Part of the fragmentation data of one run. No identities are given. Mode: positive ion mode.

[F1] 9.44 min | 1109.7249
mz <- c(158.958, 200.947, 216.913, 226.945, 227.192, 228.196, 420.879, 430.895, 498.883, 530.859, 634.867, 838.823, 1065.709, 1066.694, 1109.725)
intensity <- c(236, 121, 84, 739, 135, 91, 81, 91, 75, 66, 82, 80, 135, 77, 10000)

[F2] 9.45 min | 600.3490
mz <- c(64.974, 158.958, 190.918, 192.916, 200.945, 226.946, 326.893, 336.919, 566.356, 566.860, 567.360, 567.877, 597.312, 597.418, 598.029, 598.422)
intensity <- c(206, 683, 606, 235, 2954, 1016, 210, 233, 3037, 1907, 627, 223, 259, 10000, 208, 4031)

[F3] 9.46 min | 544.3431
mz <- c(227.194, 544.343)
intensity <- c(67, 10000)

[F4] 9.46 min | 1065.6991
mz <- c(226.945, 227.194, 1065.698)
intensity <- c(52, 58, 10000)

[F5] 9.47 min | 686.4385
mz <- c(133.082, 158.956, 200.948, 216.916, 218.916, 226.944, 307.260, 321.226, 482.735, 537.319, 537.819, 538.322, 538.822, 544.327, 683.328, 684.924, 686.438)
intensity <- c(81, 88, 195, 276, 198, 337, 126, 187, 80, 1804, 1163, 569, 152, 95, 90, 147, 10000)

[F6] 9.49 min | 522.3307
mz <- c(184.882, 227.193, 252.869, 522.330)
intensity <- c(119, 94, 82, 10000)

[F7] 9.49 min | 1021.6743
mz <- c(1021.674)
intensity <- c(10000)

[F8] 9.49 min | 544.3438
mz <- c(158.960, 174.946, 184.881, 200.944, 216.915, 226.870, 226.941, 252.868, 294.854, 544.344)
intensity <- c(793, 396, 1158, 1509, 886, 541, 664, 772, 947, 10000)

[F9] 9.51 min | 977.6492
mz <- c(977.649)
intensity <- c(10000)

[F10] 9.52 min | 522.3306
mz <- c(90.974, 158.959, 184.882, 190.920, 250.874, 252.868, 320.861, 522.331)
intensity <- c(1079, 1036, 3835, 1022, 592, 1805, 564, 10000)

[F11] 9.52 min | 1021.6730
mz <- c(90.973, 158.958, 200.946, 216.918, 226.944, 336.919, 352.885, 410.855, 446.895, 546.821, 582.855, 977.655, 978.652, 979.651, 1021.674)
intensity <- c(117, 107, 134, 95, 435, 67, 53, 52, 65, 70, 75, 126, 103, 73, 10000)

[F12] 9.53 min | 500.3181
mz <- c(90.973, 158.958, 184.885, 226.944, 252.869, 253.870, 320.854, 451.224, 497.214, 500.318)
intensity <- c(2292, 4067, 1919, 3384, 1209, 311, 230, 227, 253, 10000)

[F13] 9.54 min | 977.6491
mz <- c(977.649)
intensity <- c(10000)

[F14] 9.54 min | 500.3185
mz <- c(90.973, 158.959, 184.883, 226.945, 252.868, 320.854, 500.319)
intensity <- c(4199, 9365, 2998, 6157, 1940, 469, 10000)

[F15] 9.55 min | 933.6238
mz <- c(933.624)
intensity <- c(10000)

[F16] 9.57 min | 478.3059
mz <- c(90.971, 158.958, 216.912, 226.944, 476.391, 478.305)
intensity <- c(1860, 2781, 4355, 1860, 2086, 10000)

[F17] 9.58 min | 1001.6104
mz <- c(158.958, 200.946, 216.916, 226.945, 933.624, 934.628, 935.627, 936.638, 997.690, 998.688, 999.700, 1001.622)
intensity <- c(455, 291, 220, 765, 10000, 6299, 1848, 322, 1439, 1619, 719, 260)

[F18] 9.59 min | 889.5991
mz <- c(889.599, 889.998)
intensity <- c(10000, 53)

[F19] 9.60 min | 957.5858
mz <- c(889.599, 890.601, 891.604, 892.605, 953.661, 954.668, 955.666)
intensity <- c(10000, 5234, 1644, 298, 599, 601, 213)

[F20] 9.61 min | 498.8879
mz <- c(90.974, 158.958, 159.962, 184.882, 212.232, 226.873, 226.944, 227.869, 496.313, 497.325)
intensity <- c(3357, 10000, 696, 2400, 498, 690, 8589, 436, 566, 492)

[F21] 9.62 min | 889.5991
mz <- c(889.598)
intensity <- c(10000)

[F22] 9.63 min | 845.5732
mz <- c(845.573)
intensity <- c(10000)

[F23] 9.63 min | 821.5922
mz <- c(227.194, 228.197, 821.587)
intensity <- c(10000, 1288, 1556)

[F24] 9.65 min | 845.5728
mz <- c(845.573)
intensity <- c(10000)

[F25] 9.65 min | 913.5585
mz <- c(226.943, 845.573, 846.576, 847.581, 848.584, 909.637, 910.641)
intensity <- c(382, 10000, 4602, 1283, 280, 271, 218)

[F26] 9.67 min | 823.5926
mz <- c(158.959, 200.946, 216.916, 218.913, 226.945, 227.193, 228.196, 271.219, 320.856, 352.887, 362.918, 394.871, 480.852, 488.859, 523.348, 524.352, 787.492, 787.993, 788.491, 819.526, 820.528, 821.509, 821.588, 823.597)
intensity <- c(1216, 854, 938, 967, 3499, 10000, 1416, 344, 351, 811, 699, 279, 326, 572, 1249, 398, 630, 369, 380, 409, 995, 569, 8232, 1086)

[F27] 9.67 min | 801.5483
mz <- c(801.549, 801.927)
intensity <- c(10000, 84)

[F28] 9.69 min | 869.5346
mz <- c(226.944, 801.547, 802.551, 803.552)
intensity <- c(529, 10000, 4678, 1118)

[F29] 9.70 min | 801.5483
mz <- c(801.548)
intensity <- c(10000)

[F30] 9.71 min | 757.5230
mz <- c(757.523)
intensity <- c(10000)

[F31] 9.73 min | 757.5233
mz <- c(757.523, 757.891)
intensity <- c(10000, 54)

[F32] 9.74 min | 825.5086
mz <- c(158.960, 200.944, 216.917, 226.944, 352.889, 420.874, 430.904, 757.521, 758.455, 758.525, 759.525, 821.598)
intensity <- c(851, 355, 762, 1937, 441, 707, 212, 10000, 322, 4727, 1334, 201)

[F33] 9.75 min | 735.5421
mz <- c(90.973, 158.957, 200.947, 216.916, 226.942, 227.193, 228.197, 252.872, 264.921, 326.889, 336.916, 362.914, 394.869, 733.484)
intensity <- c(529, 1642, 2013, 487, 3123, 10000, 911, 394, 558, 547, 540, 551, 311, 304)

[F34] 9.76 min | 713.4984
mz <- c(713.498)
intensity <- c(10000)

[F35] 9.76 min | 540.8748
mz <- c(64.975, 88.073, 158.959, 200.946, 201.952, 218.913, 226.945, 256.256, 257.257, 258.261, 274.264, 283.255, 284.286, 311.286, 312.290, 320.855, 336.918)
intensity <- c(493, 522, 739, 10000, 357, 493, 574, 5894, 1155, 382, 460, 2986, 3350, 5044, 721, 386, 1026)

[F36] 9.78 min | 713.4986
mz <- c(713.499)
intensity <- c(10000)

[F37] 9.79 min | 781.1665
mz <- c(158.960, 174.945, 200.946, 216.915, 226.945, 242.929, 310.824, 310.918, 336.916, 352.886, 378.906, 388.841, 438.793, 713.431, 713.501, 714.499, 715.506, 777.581, 779.549, 781.166)
intensity <- c(223, 81, 418, 217, 583, 67, 82, 129, 139, 96, 167, 87, 87, 76, 992, 361, 110, 92, 64, 10000)

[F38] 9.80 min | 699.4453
mz <- c(90.973, 158.958, 200.946, 216.916, 226.945, 294.862, 294.934, 328.886, 362.838, 362.918, 562.502, 697.420, 699.445)
intensity <- c(958, 3059, 1731, 989, 10000, 552, 583, 359, 332, 1074, 332, 417, 2595)

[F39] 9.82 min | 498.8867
mz <- c(90.974, 158.959, 159.964, 184.883, 226.944, 252.868, 320.851, 497.320)
intensity <- c(5376, 10000, 724, 1858, 7915, 1237, 416, 416)

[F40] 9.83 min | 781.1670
mz <- c(90.973, 158.958, 174.952, 200.946, 216.916, 226.945, 234.904, 252.868, 310.825, 310.924, 320.853, 336.917, 378.908, 778.133, 781.166)
intensity <- c(715, 2272, 1068, 2092, 817, 2502, 435, 532, 454, 962, 396, 899, 995, 493, 10000)

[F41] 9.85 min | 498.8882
mz <- c(90.973, 158.959, 184.883, 226.944, 252.869, 320.848)
intensity <- c(5278, 10000, 2245, 9248, 909, 431)

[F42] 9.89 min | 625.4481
mz <- c(90.974, 158.958, 200.947, 216.917, 218.914, 226.945, 331.942, 393.965, 413.959, 425.273, 455.972, 475.982, 477.979, 478.984, 539.992, 540.992, 558.003, 622.011, 623.015, 625.448)
intensity <- c(70, 190, 87, 240, 59, 387, 59, 67, 63, 68, 95, 131, 144, 63, 414, 76, 107, 2815, 826, 10000)

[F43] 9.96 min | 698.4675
mz <- c(64.978, 90.974, 158.959, 190.918, 200.946, 216.916, 218.915, 226.945, 228.949, 326.889, 336.921, 362.911, 368.878, 695.441, 695.786, 698.462)
intensity <- c(367, 417, 4775, 627, 1631, 453, 873, 10000, 354, 569, 372, 923, 475, 547, 573, 3057)

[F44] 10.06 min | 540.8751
mz <- c(64.975, 90.967, 102.086, 158.958, 184.884, 200.946, 201.951, 202.950, 213.006, 216.918, 226.874, 226.944, 252.867, 256.256, 257.258, 274.270, 282.272, 283.253, 284.286, 285.288, 302.290, 311.285, 312.289, 336.921)
intensity <- c(582, 236, 236, 248, 355, 10000, 445, 230, 230, 257, 391, 662, 355, 2295, 284, 465, 883, 1095, 635, 525, 233, 2301, 507, 415)

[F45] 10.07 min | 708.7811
mz <- c(90.974, 158.957, 174.946, 200.947, 216.914, 226.946, 232.902, 268.939, 336.915, 368.878, 378.904, 404.900, 420.801, 514.879, 707.157)
intensity <- c(600, 1805, 930, 10000, 532, 2595, 1186, 627, 2339, 896, 707, 512, 526, 627, 1577)

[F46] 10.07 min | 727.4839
mz <- c(90.974, 158.961, 200.946, 216.917, 218.916, 226.945, 252.865, 320.856, 326.884, 336.915, 352.884, 386.847, 388.839, 524.820, 685.417, 686.423, 727.486)
intensity <- c(870, 2981, 1378, 2751, 750, 4280, 1058, 1865, 589, 743, 687, 623, 1333, 504, 2666, 784, 10000)

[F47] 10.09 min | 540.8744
mz <- c(64.976, 158.958, 184.879, 200.946, 216.920, 218.915, 226.870, 226.944, 256.257, 257.256, 283.256, 284.260, 284.288, 285.291, 311.286, 312.289, 336.922)
intensity <- c(660, 612, 264, 10000, 223, 211, 351, 725, 2510, 305, 903, 389, 1268, 387, 2118, 468, 329)

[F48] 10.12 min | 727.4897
mz <- c(90.973, 158.956, 200.946, 216.916, 218.913, 226.944, 252.867, 320.853, 336.920, 352.889, 362.919, 388.842, 685.416, 686.422, 704.089, 704.417, 727.488)
intensity <- c(475, 1619, 2305, 4128, 956, 6821, 596, 1306, 764, 1209, 463, 626, 2352, 878, 806, 993, 10000)

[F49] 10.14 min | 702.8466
mz <- c(90.973, 158.959, 200.946, 216.915, 226.945, 227.946, 230.958, 294.930, 336.918, 362.917, 430.833, 430.901, 699.463)
intensity <- c(1083, 2224, 1338, 583, 10000, 453, 214, 287, 435, 1843, 312, 482, 310)

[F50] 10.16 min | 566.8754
mz <- c(90.974, 158.959, 200.947, 226.945, 227.950, 228.948, 282.276, 310.301, 327.328, 362.915, 564.597)
intensity <- c(2671, 5068, 252, 10000, 387, 231, 411, 547, 219, 271, 545)

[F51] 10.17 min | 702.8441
mz <- c(90.975, 158.959, 200.945, 218.913, 226.945, 294.930, 336.919, 362.841, 362.919, 699.464, 699.961)
intensity <- c(603, 2213, 648, 391, 10000, 594, 259, 309, 1390, 218, 292)

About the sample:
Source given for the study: Marine Sediment
Instrument: impact
Sample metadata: material: marine reef sediment; method: C18 RP-UHPLC, positive mode, Bruker maXis Impact; extract: 50% methanol
Dataset: SEED Sediment Samples Dec 2018
